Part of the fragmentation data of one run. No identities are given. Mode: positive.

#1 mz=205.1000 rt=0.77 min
188.070,1000
146.060,351
189.073,151
144.081,105
159.094,104
143.073,76
115.054,70
118.065,70
132.081,50
170.059,45
205.098,45
170.117,43
147.066,42
163.941,42

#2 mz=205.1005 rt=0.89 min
188.070,1000
146.060,449
118.065,278
189.074,251
117.058,193
130.067,187
159.092,174
144.080,126
115.055,107
119.068,104
143.072,94
141.095,80
149.098,75
185.000,72

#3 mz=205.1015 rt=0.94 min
188.071,1000
146.059,235
117.056,192
143.070,186
118.067,152
115.054,112
142.063,106
170.061,106
145.083,103
144.083,95
125.097,75
138.067,72
130.067,69
129.055,66

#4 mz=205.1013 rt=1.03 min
188.071,1000
146.060,434
189.074,250
115.054,200
143.075,144
117.059,142
118.065,108
147.064,95
159.091,90
145.927,88
144.079,67
132.080,65
130.060,62
125.059,52

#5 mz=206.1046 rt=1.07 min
188.071,1000
146.060,960
118.066,316
117.059,221
189.073,221
115.056,192
131.071,100
132.081,87
159.088,74
160.095,71
142.071,63
174.047,63
106.077,61
122.941,58

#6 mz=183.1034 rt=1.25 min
141.958,1000
97.969,945
181.082,671
144.000,539
113.966,385
155.068,319
121.107,286
141.091,275
159.970,275
117.977,231
119.085,231
137.093,231
165.088,231
171.088,231

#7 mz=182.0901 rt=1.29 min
113.967,1000
171.086,929
149.134,822
141.960,786
127.964,750
167.066,750
180.100,750
115.984,714
151.000,714
160.912,714
98.974,679
100.934,679
111.964,679
165.093,643

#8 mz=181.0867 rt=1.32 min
179.066,1000
97.968,707
144.000,585
171.087,585
165.089,561
139.078,537
140.949,537
179.138,537
140.041,512
173.049,512
105.031,488
115.977,488
145.932,463
175.022,463

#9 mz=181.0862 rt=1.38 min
141.958,1000
97.968,866
161.071,833
127.039,800
125.062,700
128.935,700
165.088,667
113.965,633
159.967,533

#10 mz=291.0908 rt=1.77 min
139.039,1000
123.043,615
207.065,306
147.044,211
165.055,201
291.088,198
151.036,152
140.040,111
208.070,108
205.088,106
231.062,103
273.074,84
185.054,81
169.046,79

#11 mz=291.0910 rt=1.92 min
139.040,1000
123.044,581
165.054,366
207.066,235
147.044,143
140.041,89
166.061,69
249.075,60
153.056,49
181.053,48
143.046,45
189.051,45
203.068,45
163.040,44

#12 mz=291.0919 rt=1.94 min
139.039,1000
123.044,499
207.066,192
165.054,148
249.074,105
147.044,104
140.043,100
115.054,89
169.048,84
179.069,77
181.048,71
119.050,58
141.045,53
161.061,51

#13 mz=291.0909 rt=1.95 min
139.039,1000
123.044,471
291.088,199
207.065,198
165.057,196
147.044,174
124.048,103
140.043,103
119.047,86
249.075,73
273.073,67
251.082,59
163.038,52
169.051,52

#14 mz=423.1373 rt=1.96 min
291.087,1000
223.095,319
123.046,305
139.040,299
292.091,260
225.110,203
147.043,110
179.069,104
207.062,104
293.089,102
165.051,93
224.098,90
294.144,79
119.052,73

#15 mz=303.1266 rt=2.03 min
137.060,1000
138.065,164
122.036,144
273.109,129
139.041,96
152.063,80
153.069,73
171.098,60
141.072,58
140.932,53
142.979,51
197.056,51
185.124,47
198.137,47

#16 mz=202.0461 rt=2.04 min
202.043,1000
131.062,164
165.093,80
156.135,66
139.074,62
99.045,48
171.054,46
165.129,43
145.062,41
174.031,41
178.989,41
109.067,39
150.024,39
170.078,39

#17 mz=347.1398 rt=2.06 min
185.081,1000
125.059,202
111.043,142
274.089,109
110.034,106
139.035,104
153.057,104
163.038,101
186.086,96
170.060,93
123.043,91
193.051,88
317.098,73
92.023,67

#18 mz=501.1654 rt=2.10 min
501.158,1000
137.062,89
285.107,69
316.118,55
154.106,47
171.096,47
429.161,47
153.017,45
181.086,45
366.294,45
443.906,45
312.108,43
430.129,43
186.080,41

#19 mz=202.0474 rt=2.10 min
202.044,1000
131.059,173
175.032,113
171.067,50
133.035,48
200.202,48
92.048,46
95.083,45
176.037,41
135.096,39
111.040,37
157.998,37
167.072,37
188.065,37

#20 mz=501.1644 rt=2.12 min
501.159,1000
137.058,103
260.108,71
277.019,69
472.238,69
455.785,66
425.134,63
186.083,61
237.023,61
286.110,61
297.082,58
315.161,58
472.735,58
126.056,56

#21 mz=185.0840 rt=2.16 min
153.055,1000
185.081,677
125.059,336
123.080,264
154.063,221
141.092,170
119.086,98
151.075,90
155.066,83
133.065,81
159.968,81
99.039,76
163.935,74
141.967,70

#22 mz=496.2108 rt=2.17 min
185.080,1000
347.136,297
281.106,161
317.120,155
153.054,139
186.086,135
154.062,126
170.054,113
187.082,113
110.036,103
299.108,100
481.224,100
233.015,90
227.089,77

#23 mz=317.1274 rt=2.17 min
171.100,1000
194.058,436
149.059,375
209.081,367
263.092,307
197.080,295
281.104,281
227.091,258
195.062,206
185.081,198
251.090,140
299.112,140
259.060,117
198.084,112

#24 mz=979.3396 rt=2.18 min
501.159,1000
502.161,390
185.080,103
496.199,99
737.241,96
503.162,83
318.122,66
497.201,64
153.057,60
317.079,60
186.083,58
194.059,51
403.102,47
737.758,47

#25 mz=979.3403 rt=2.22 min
501.157,1000
502.164,306
503.167,128
496.199,66
498.162,58
971.780,49
206.048,47
319.137,45
350.156,45
202.052,43
276.004,43
488.794,43
283.992,41
482.232,41

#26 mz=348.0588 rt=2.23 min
185.081,1000
153.056,302
125.060,228
139.038,228
186.085,223
211.074,146
154.063,132
187.086,130
165.067,124
110.036,107
196.004,107
170.011,87
277.082,82
253.086,79

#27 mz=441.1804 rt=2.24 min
239.069,1000
340.099,838
382.239,702
137.132,676
152.040,676
223.081,648
95.021,622
202.038,622
255.026,622
255.119,622
294.732,622
165.055,594
183.057,594
244.155,594

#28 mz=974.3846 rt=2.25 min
501.160,1000
502.161,256
347.133,241
185.079,236
496.204,192
317.124,118
263.092,96
497.215,79
251.090,76
128.077,74
121.067,71
479.175,71
494.657,71
277.145,69

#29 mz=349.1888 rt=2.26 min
185.080,1000
125.060,232
153.054,226
275.104,180
211.074,171
110.037,133
311.129,128
111.043,110
267.100,107
186.086,104
347.117,99
253.079,96
212.081,90
163.048,87

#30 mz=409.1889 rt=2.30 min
409.184,1000
250.118,181
251.125,89
394.704,75
179.040,69
147.049,67
237.069,64
304.835,64
122.081,61
146.064,61
295.152,61
369.103,58
388.139,58
107.087,56

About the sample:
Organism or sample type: Homo sapiens
MS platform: maXis
Material: skin swab
Data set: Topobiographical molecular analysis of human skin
